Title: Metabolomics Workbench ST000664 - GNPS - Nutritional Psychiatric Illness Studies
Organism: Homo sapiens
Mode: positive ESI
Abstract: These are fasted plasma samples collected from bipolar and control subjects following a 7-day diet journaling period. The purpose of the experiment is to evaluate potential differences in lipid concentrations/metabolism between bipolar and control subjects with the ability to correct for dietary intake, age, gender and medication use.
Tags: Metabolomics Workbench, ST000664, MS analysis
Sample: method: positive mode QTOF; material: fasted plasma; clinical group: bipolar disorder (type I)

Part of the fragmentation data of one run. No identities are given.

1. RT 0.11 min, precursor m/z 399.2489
59.0641,8%
83.0855,4%
180.9773,5%
199.0748,16%
256.9640,38%
279.0509,8%
299.1612,36%
338.9665,100%
356.9817,20%
399.2471,74%

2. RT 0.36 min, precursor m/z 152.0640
65.0367,28%
76.0310,4%
92.0458,10%
93.0276,25%
109.0426,4%
110.0542,100%
126.0379,16%
134.0504,6%
150.0385,24%

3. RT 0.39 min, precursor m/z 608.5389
112.8962,63%
114.8922,38%
234.9179,43%
262.7608,42%
268.8312,35%
270.8250,29%
292.8736,76%
294.8745,66%
300.9347,29%
319.0162,100%
452.9056,27%
508.7747,37%
510.5983,31%
510.7677,56%

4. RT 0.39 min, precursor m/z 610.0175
112.8946,65%
114.8926,35%
136.9396,50%
218.9435,36%
234.9160,39%
292.8747,67%
294.8714,57%
316.9188,30%
319.0123,100%
320.0159,54%
332.8953,21%
450.8132,21%
474.9377,25%
548.7804,21%

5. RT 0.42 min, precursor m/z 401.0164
136.9404,16%
138.9381,29%
218.9426,10%
220.9408,17%
236.9164,7%
300.9457,9%
302.9448,20%
303.0384,24%
318.9182,20%
319.0134,100%
401.0181,11%

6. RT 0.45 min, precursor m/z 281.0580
96.9314,2%
112.8995,1%
116.8890,1%
136.9389,1%
138.9746,1%
167.0866,13%
182.9700,5%
207.0187,3%
220.9504,1%
236.9548,1%
263.2060,3%
281.0609,100%

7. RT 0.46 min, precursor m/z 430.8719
136.9403,91%
234.9173,100%
332.8931,81%
430.8704,9%

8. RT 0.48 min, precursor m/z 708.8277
136.9409,31%
176.8740,26%
234.9164,81%
316.9201,75%
321.0194,12%
332.8941,90%
414.9007,100%
512.8546,18%
512.8769,36%
512.8947,13%
610.8220,30%
610.8466,30%
610.8921,12%
610.9479,12%

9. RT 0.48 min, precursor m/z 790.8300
136.9393,23%
176.8747,28%
218.9451,34%
234.9183,30%
316.9212,61%
332.8951,42%
398.9227,23%
496.9061,99%
512.8659,31%
594.8751,100%
610.8485,43%
692.7679,27%
692.8819,24%
790.8346,67%

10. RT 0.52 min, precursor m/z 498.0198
321.0683,5%
337.0213,11%
337.0453,15%
365.0094,6%
400.0413,18%
416.0150,100%
438.0808,11%
498.0259,16%

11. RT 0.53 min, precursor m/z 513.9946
320.0175,5%
337.0390,13%
337.0610,5%
416.0202,100%
428.9209,8%
513.9889,23%

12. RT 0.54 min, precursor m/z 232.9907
69.0704,1%
95.0479,1%
95.0582,1%
111.1130,3%
113.1012,1%
136.9419,4%
216.0855,3%
232.9913,100%

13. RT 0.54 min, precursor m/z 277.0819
59.0601,2%
83.0516,2%
96.9264,7%
98.9797,5%
112.8987,4%
116.9671,2%
157.0181,3%
157.0521,6%
165.0722,4%
203.0952,4%
219.1784,2%
221.1175,2%
242.1737,2%
277.0823,100%

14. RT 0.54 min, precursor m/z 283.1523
69.0719,2%
96.9541,7%
102.9645,1%
114.9620,34%
128.0415,2%
171.0244,13%
181.9785,2%
213.1351,3%
227.0808,8%
227.0923,5%
255.0663,6%
265.2149,3%
283.1539,100%

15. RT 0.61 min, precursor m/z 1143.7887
376.2597,55%
393.2862,100%
751.5086,28%
768.5356,77%
1143.7839,18%

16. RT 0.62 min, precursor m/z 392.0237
149.0252,26%
167.0312,4%
182.0651,29%
225.0516,37%
252.0375,21%
270.0524,5%
287.0478,34%
288.0557,82%
331.0473,54%
332.0460,100%
355.8670,6%
374.2507,19%
376.2618,98%

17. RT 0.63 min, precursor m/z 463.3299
88.0769,11%
302.1818,5%
376.2596,100%
463.3263,98%

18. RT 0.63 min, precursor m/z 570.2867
116.9687,11%
167.0869,4%
195.0369,87%
570.2838,100%

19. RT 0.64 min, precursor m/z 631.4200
167.0865,100%
256.1703,79%
631.4183,40%

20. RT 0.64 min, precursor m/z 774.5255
398.2414,100%
399.2444,99%

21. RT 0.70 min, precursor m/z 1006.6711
167.0863,21%
256.1695,58%
631.4201,100%
1006.6710,14%

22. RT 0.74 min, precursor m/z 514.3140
83.0887,3%
100.1136,17%
119.0854,7%
135.0886,1%
139.1206,4%
281.1313,2%
406.8561,1%
414.1993,1%
414.2167,5%
415.2113,14%
416.2201,4%
416.2417,1%
479.3671,1%
514.3167,100%

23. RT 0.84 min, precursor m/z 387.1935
83.0507,5%
175.0158,40%
231.0758,6%
275.0704,11%
313.1183,11%
314.1263,36%
331.1303,100%
370.1877,39%
387.1951,98%

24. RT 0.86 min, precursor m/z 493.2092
175.0141,12%
231.0727,9%
331.1281,40%
364.1839,12%
377.0961,24%
387.1957,21%
395.1055,42%
420.2323,10%
433.1401,21%
433.1624,9%
451.1670,100%
457.3637,15%
476.3009,12%
493.2131,81%

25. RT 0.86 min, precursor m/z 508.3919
163.1483,24%
223.1659,38%
249.1823,26%
341.2451,20%
435.2288,15%
437.3385,38%
449.1447,37%
452.1636,22%
455.3418,24%
455.3541,19%
473.3599,100%
473.3783,32%
491.3748,53%
508.3863,70%

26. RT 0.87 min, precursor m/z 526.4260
133.0849,7%
249.1766,6%
249.1924,7%
327.2036,45%
389.1948,11%
397.0992,9%
452.1702,25%
453.1721,47%
455.3406,10%
473.3618,17%
491.3752,36%
509.2390,7%
509.3904,42%
526.4281,100%

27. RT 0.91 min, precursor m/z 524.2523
331.1302,13%
377.0907,6%
387.1924,8%
395.1005,17%
433.1531,8%
451.1633,100%
507.2260,6%
524.2520,10%

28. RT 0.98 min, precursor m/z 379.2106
59.0632,16%
149.0229,73%
196.9457,17%
214.9540,100%
256.9612,32%
256.9733,11%
257.0071,11%
258.9689,62%
275.0123,17%
318.9933,19%
319.2309,9%
362.2757,7%
362.3173,10%
379.2159,12%

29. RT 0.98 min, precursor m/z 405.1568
59.0625,11%
129.0678,7%
175.0152,17%
198.1235,6%
227.0399,4%
241.0262,10%
293.0385,26%
346.0161,30%
347.1556,38%
349.0992,100%
361.1322,5%
387.3206,7%
388.1931,21%

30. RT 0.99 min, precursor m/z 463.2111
59.0636,26%
147.0705,2%
195.0459,2%
216.9485,1%
256.9632,1%
307.2455,1%
342.0079,1%
365.1364,2%
376.2440,1%
380.9582,1%
381.1051,3%
430.0886,2%
446.1240,3%
463.2104,100%

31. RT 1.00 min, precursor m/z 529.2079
409.1764,21%
473.1467,100%
494.3843,7%
529.2051,29%

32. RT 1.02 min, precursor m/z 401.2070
59.0627,98%
296.9570,8%
401.2046,100%

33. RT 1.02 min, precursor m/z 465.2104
59.0636,26%
195.0286,6%
385.2950,6%
404.9794,2%
405.1598,8%
429.3394,19%
447.3420,19%
465.2073,100%

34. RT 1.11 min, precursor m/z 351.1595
133.0288,9%
165.0657,5%
193.0637,65%
193.1068,5%
203.0903,5%
221.0986,8%
231.0805,10%
232.9768,13%
233.0602,20%
259.0734,17%
277.0853,100%
283.0674,9%
319.2240,6%
351.1593,27%

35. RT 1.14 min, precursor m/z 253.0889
59.0632,31%
116.9677,64%
134.9774,5%
195.0361,100%
253.0914,12%

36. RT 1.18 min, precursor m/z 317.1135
59.0633,2%
69.0728,3%
98.9760,5%
98.9866,3%
196.9444,11%
256.9673,49%
257.0875,7%
274.9776,8%
282.2551,20%
300.2647,12%
317.1131,100%

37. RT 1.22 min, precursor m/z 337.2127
59.0629,100%
201.0414,7%
277.0334,13%
277.2244,6%
279.0925,18%
295.0450,5%
337.2093,30%

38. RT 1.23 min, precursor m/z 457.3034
59.0630,31%
98.9771,2%
232.9869,5%
250.9766,4%
314.9913,10%
334.9732,4%
337.2113,1%
355.2233,11%
374.9231,6%
376.9713,5%
396.9858,12%
399.2480,7%
439.3645,2%
457.3071,100%

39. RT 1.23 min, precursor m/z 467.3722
131.0843,26%
279.2372,19%
291.2311,27%
301.2506,20%
309.2396,20%
319.2240,27%
347.1685,26%
395.3284,23%
403.3516,40%
413.3390,43%
431.3305,39%
431.3541,98%
432.3329,19%
449.3655,100%

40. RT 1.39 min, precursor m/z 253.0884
59.0630,47%
116.9679,68%
134.9797,5%
195.0381,100%

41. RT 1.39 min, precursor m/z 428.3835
59.0630,44%
135.1149,2%
195.0446,11%
327.1888,7%
368.0013,15%
393.2424,4%
411.2183,24%
411.3025,16%
428.3830,100%

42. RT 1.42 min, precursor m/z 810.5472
291.2283,2%
483.2533,3%
557.1575,3%
557.1780,4%
558.2985,4%
616.1740,47%
793.5321,7%
810.5566,100%

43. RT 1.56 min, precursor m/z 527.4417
59.0627,30%
133.0865,1%
327.2021,4%
328.2042,4%
386.2785,2%
467.2076,1%
468.2785,2%
510.4128,2%
527.4402,100%

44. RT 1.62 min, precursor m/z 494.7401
104.1091,38%
165.0257,12%
166.0644,12%
184.0747,100%
300.2906,69%
379.1166,23%
399.3311,14%
435.1697,76%
440.3657,35%
441.3497,15%
458.3722,29%
459.3673,15%
463.2276,20%
476.3143,42%

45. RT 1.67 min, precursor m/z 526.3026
89.0619,11%
104.1060,15%
133.0877,13%
177.1107,9%
184.0719,9%
327.2028,43%
385.2659,14%
455.3586,7%
459.2480,27%
483.2461,15%
491.3942,8%
509.4022,32%
518.3248,31%
526.2975,100%

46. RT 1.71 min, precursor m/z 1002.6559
459.2457,3%
496.3407,13%
518.3218,7%
534.2919,3%
754.9837,2%
924.5357,2%
991.6700,38%
999.4339,2%
1002.6603,100%

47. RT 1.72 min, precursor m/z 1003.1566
184.0753,1%
459.2408,2%
459.2619,1%
478.3253,1%
496.3387,9%
497.3456,4%
510.3544,1%
518.3190,7%
519.3203,3%
755.5056,2%
991.6671,21%
992.6730,10%
992.7081,6%
1003.1600,100%

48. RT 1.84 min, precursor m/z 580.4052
184.0739,13%
504.3429,6%
522.3553,100%
580.4072,11%

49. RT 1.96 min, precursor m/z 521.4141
184.0723,20%
195.0389,13%
213.0524,6%
259.0138,21%
319.1929,8%
401.1964,93%
405.3761,7%
449.3824,6%
461.2039,24%
465.1822,29%
467.3840,25%
485.4046,9%
503.4074,100%
521.4181,99%

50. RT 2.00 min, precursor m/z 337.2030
59.0643,13%
81.0700,4%
174.9187,8%
201.0513,12%
217.0175,5%
279.0946,43%
302.2975,9%
319.1950,100%
319.2216,4%
320.3010,21%
337.2038,11%

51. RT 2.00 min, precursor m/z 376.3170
209.1327,1%
256.9620,5%
256.9783,3%
257.9670,1%
274.9742,3%
285.2799,1%
302.1881,5%
335.1748,10%
341.2692,3%
341.3057,7%
359.2781,2%
376.3187,100%

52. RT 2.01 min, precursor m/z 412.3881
59.0630,79%
100.1106,11%
146.8757,3%
150.0320,5%
217.0173,35%
218.0229,48%
232.9826,4%
293.0064,22%
352.0373,4%
395.2122,8%
395.3946,4%
412.3921,100%

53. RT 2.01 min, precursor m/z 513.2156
232.9829,8%
457.1505,100%
513.2197,75%

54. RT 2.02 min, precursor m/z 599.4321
59.0626,5%
319.1952,100%
337.2073,12%
599.4367,51%

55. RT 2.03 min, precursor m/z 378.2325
201.0468,5%
255.9837,4%
256.9651,10%
279.0914,6%
319.1927,100%
337.2107,13%
378.2338,18%

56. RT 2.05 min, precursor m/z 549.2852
59.0629,17%
104.1074,2%
105.1120,1%
125.0020,1%
184.0731,7%
185.0776,2%
195.0344,1%
435.1750,2%
489.2345,1%
490.2457,5%
531.3414,1%
531.3615,3%
547.5637,2%
549.2872,100%

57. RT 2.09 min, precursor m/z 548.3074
86.0967,5%
104.1076,31%
124.9998,5%
184.0733,100%
195.0351,6%
489.2378,54%
492.2747,12%
530.3596,41%

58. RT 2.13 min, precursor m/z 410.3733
59.0633,50%
149.0241,17%
393.2255,7%
393.3209,2%
410.3756,100%

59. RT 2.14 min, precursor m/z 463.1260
149.0452,9%
207.0331,32%
223.0643,65%
225.0365,11%
265.0168,9%
267.0057,15%
281.0529,100%
297.0798,42%
297.0944,12%
299.0586,10%
355.0690,32%
359.1917,9%
371.0974,25%
446.1129,11%

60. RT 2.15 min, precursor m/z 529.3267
59.0627,3%
104.1068,10%
162.9444,3%
327.2762,3%
335.1254,6%
335.2269,6%
471.3398,2%
473.1063,10%
473.1249,11%
492.3354,10%
492.3530,3%
493.3384,5%
499.7926,9%
529.3278,100%
